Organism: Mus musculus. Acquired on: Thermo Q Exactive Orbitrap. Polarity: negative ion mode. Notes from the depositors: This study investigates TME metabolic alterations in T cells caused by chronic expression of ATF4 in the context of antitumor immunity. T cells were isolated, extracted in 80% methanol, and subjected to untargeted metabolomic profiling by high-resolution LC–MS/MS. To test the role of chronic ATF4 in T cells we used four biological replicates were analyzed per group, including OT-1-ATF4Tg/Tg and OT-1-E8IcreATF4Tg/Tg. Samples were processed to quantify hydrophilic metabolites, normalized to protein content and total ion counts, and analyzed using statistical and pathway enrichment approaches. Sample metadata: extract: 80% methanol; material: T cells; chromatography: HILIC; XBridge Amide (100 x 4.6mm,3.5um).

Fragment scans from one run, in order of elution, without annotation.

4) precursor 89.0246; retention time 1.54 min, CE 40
57.6807:1 71.0139:3 89.0246:100

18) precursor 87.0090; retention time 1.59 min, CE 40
56.8145:8 59.0139:10 59.6340:8 63.2102:10 83.6190:9 87.0089:100

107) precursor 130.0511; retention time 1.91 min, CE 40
68.8949:89 81.9994:94 116.9147:100

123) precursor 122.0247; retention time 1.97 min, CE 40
78.0351:100 94.0298:7 122.0248:54

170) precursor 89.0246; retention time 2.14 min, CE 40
71.0140:4 84.3849:2 86.6700:3 89.0247:100

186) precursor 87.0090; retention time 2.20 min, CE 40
59.0137:18 87.0089:100

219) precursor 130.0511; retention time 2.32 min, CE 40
59.8993:30 61.0406:28 84.0820:38 85.0662:100

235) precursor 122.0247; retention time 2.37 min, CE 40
78.0351:100 94.0301:10 122.0247:56

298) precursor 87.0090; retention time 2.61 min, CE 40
54.6692:10 59.0135:18 69.1410:10 73.5201:9 77.5118:11 87.0089:100

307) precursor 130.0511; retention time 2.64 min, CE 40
59.0832:42 85.0662:100 118.9497:50

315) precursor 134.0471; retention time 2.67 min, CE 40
107.0363:12 134.0473:100

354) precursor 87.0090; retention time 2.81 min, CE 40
59.0137:29 68.0968:10 87.0090:100
